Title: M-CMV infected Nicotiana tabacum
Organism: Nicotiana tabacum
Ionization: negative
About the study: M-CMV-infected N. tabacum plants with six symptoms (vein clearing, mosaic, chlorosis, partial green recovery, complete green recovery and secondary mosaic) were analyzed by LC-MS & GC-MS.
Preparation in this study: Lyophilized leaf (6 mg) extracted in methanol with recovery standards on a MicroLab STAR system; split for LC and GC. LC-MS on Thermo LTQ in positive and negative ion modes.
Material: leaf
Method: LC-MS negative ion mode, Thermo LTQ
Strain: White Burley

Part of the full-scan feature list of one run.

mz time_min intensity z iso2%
221.1 4.34 1.1e3 - -
600.5 4.34 8.6e2 - -
540.5 4.34 8.2e2 - -
206.3 4.34 8.0e2 - -
470.4 4.34 3.4e3 - -
86.2 4.34 1.3e3 - -
577.4 4.34 1.1e3 1 -
537.3 4.34 1.0e3 - -
493.4 4.34 9.4e2 - -
176.1 4.34 8.3e2 - -
554.5 4.34 7.9e2 - -
233.2 4.34 7.2e2 - -
353.3 4.35 5.7e3 - -
393.2 4.35 2.2e3 - -
278.8 4.35 1.4e3 - -
536.4 4.35 7.5e2 - -
236.2 4.36 3.7e3 - -
445.3 4.36 1.5e3 - -
272.9 4.36 8.9e2 - -
835.5 4.37 1.8e3 - -
273.2 4.37 1.0e3 - -
716.2 4.37 9.5e2 - -
662.4 4.37 9.0e2 - -
368.3 4.38 4.2e3 1 26
343.2 4.38 2.4e3 - -
371.2 4.38 1.6e3 - -
412.5 4.38 1.4e3 - -
819.4 4.38 1.0e3 - -
108.1 4.38 7.9e2 - -
365.3 4.38 3.2e3 - -
448.4 4.38 1.1e3 - -
413.0 4.39 7.0e3 1 -
681.5 4.39 6.4e3 1 -
367.2 4.39 3.0e3 - -
392.1 4.39 1.5e3 - -
444.5 4.39 1.1e3 - -
697.5 4.39 9.8e2 - -
698.5 4.39 9.3e2 - -
704.6 4.39 9.1e2 - -
319.5 4.39 9.0e2 - -
431.3 4.39 7.4e2 - -
496.8 4.39 7.1e2 - -
341.2 4.40 5.8e3 1 -
353.3 4.40 5.5e3 - -
366.1 4.40 1.8e3 - -
457.1 4.40 1.7e3 - -
739.3 4.40 1.1e3 - -
528.4 4.41 2.8e3 - -
671.4 4.41 2.6e3 1 -
409.3 4.41 2.1e3 - -
376.3 4.41 8.9e2 - -
669.4 4.41 8.9e2 - -
825.4 4.42 5.8e3 1 11
281.3 4.42 5.1e3 - -
401.2 4.42 4.1e3 1 -
364.5 4.42 9.4e2 - -
501.3 4.42 7.7e2 - -
863.4 4.42 7.1e2 - -
847.4 4.43 2.6e3 1 -
411.3 4.43 2.3e3 - -
799.4 4.43 1.6e3 1 -
237.2 4.43 1.4e3 - -
517.4 4.43 1.2e3 - -
381.2 4.43 8.1e2 - -
390.2 4.43 4.3e3 - -
715.3 4.43 2.4e3 1 -
391.2 4.43 2.2e3 - -
384.3 4.43 8.5e2 - -
607.2 4.43 7.5e2 - -
470.5 4.43 7.2e2 - -
454.3 4.43 7.1e2 - -
394.5 4.44 1.0e3 - -
485.5 4.44 9.8e2 - -
410.3 4.44 8.5e2 - -
569.2 4.45 2.8e3 1 -
474.2 4.45 2.3e3 - -
603.4 4.45 1.8e3 - -
476.3 4.45 1.4e3 - -
604.4 4.45 1.3e3 - -
363.3 4.45 1.2e3 - -
497.4 4.45 9.9e2 - -
683.5 4.45 8.8e2 - -
442.3 4.45 8.4e2 - -
568.4 4.45 8.2e2 - -
525.3 4.45 7.7e2 - -
416.3 4.45 7.5e2 - -
413.1 4.46 4.0e3 - -
305.3 4.46 3.3e3 1 -
531.3 4.46 2.4e3 - -
475.3 4.46 2.2e3 - -
494.5 4.46 1.6e3 1 -
835.1 4.46 9.3e2 - -
833.3 4.46 7.9e2 1 -
395.2 4.47 4.7e3 - -
532.4 4.47 4.4e3 1 -
521.2 4.47 3.8e3 1 -
439.2 4.47 2.1e3 - -
482.3 4.47 2.0e3 - -
440.4 4.47 1.2e3 - -
505.3 4.47 1.1e3 - -
477.3 4.47 1.0e3 - -
441.2 4.47 1.0e3 - -
538.4 4.47 9.4e2 - -
625.4 4.47 9.3e2 - -
722.4 4.47 9.2e2 - -
673.4 4.47 8.0e2 - -
721.2 4.47 7.3e2 - -
393.3 4.47 2.7e3 - -
725.4 4.47 1.5e3 1 -
415.3 4.47 1.3e3 - -
447.2 4.47 1.2e3 - -
630.3 4.47 1.0e3 - -
589.3 4.47 9.8e2 1 -
248.2 4.47 9.5e2 - -
520.4 4.47 7.9e2 - -
506.4 4.47 7.6e2 - -
623.3 4.47 7.3e2 - -
573.4 4.48 4.8e3 1 14
629.2 4.48 1.5e3 - -
286.4 4.48 1.2e3 - -
571.2 4.48 1.2e3 - -
304.5 4.48 1.1e3 - -
708.4 4.48 1.0e3 - -
546.4 4.48 7.7e2 - -
443.3 4.49 8.3e2 - -
801.3 4.49 7.7e2 - -
683.3 4.49 7.6e2 - -
127.0 4.50 2.6e3 - -
254.6 4.50 2.5e3 - -
465.3 4.50 1.7e3 - -
282.3 4.50 1.2e3 - -
417.2 4.50 1.0e3 - -
478.4 4.50 8.6e2 - -
421.3 4.50 8.5e2 - -
886.5 4.50 7.5e2 - -
469.3 4.51 2.7e3 1 -
365.3 4.51 1.5e3 - -
376.6 4.51 9.7e2 - -
537.4 4.51 9.1e2 - -
555.4 4.51 8.9e2 - -
723.3 4.51 8.8e2 - -
534.5 4.51 8.7e2 - -
547.3 4.51 8.4e2 - -
481.3 4.52 9.4e2 - -
432.6 4.52 8.7e2 - -
252.1 4.52 8.1e2 - -
406.3 4.52 3.5e3 1 -
348.3 4.52 9.0e2 - -
202.2 4.52 7.1e2 - -
343.3 4.53 3.8e3 - -
474.1 4.53 3.6e3 - -
621.3 4.53 2.2e3 1 -
476.2 4.53 1.4e3 - -
307.2 4.54 7.2e3 - -
473.1 4.54 5.8e3 - -
373.4 4.54 4.0e3 1 -
472.5 4.54 1.4e3 - -
263.2 4.54 1.3e3 - -
738.5 4.54 1.2e3 1 -
169.1 4.55 1.7e3 - -
771.3 4.55 1.4e3 - -
519.4 4.55 1.3e3 - -
584.6 4.55 9.5e2 - -
408.5 4.55 8.1e2 - -
557.3 4.55 7.9e2 - -
323.2 4.56 2.7e3 - -
523.2 4.56 1.6e3 1 -
436.4 4.56 9.3e2 - -
427.2 4.56 8.0e2 - -
111.1 4.57 2.0e3 - -
643.4 4.57 1.8e3 - -
833.4 4.57 9.9e2 1 -
403.2 4.57 8.9e2 - -
803.5 4.57 7.2e2 - -
440.3 4.58 1.5e3 - -
965.4 4.58 7.5e2 - -
615.2 4.58 7.4e2 - -
273.1 4.59 3.5e3 - -
241.1 4.59 2.6e3 - -
437.2 4.59 2.2e3 1 -
385.3 4.59 9.9e2 - -
338.4 4.59 9.9e2 - -
473.3 4.59 7.3e2 - -
767.4 4.60 9.0e2 - -
539.4 4.61 2.1e3 1 -
370.3 4.61 1.6e3 - -
291.3 4.61 9.6e2 1 -
520.4 4.61 7.8e2 - -
229.0 4.61 2.3e3 - -
410.4 4.61 8.7e2 - -
395.3 4.62 4.5e3 - -
584.1 4.62 1.3e3 - -
501.5 4.62 1.2e3 1 -
409.1 4.62 1.2e3 - -
433.3 4.62 1.1e3 1 -
431.3 4.62 1.1e3 - -
544.4 4.62 8.3e2 - -
579.4 4.63 7.1e3 1 13
456.5 4.63 2.3e3 - -
585.3 4.63 1.4e3 1 -
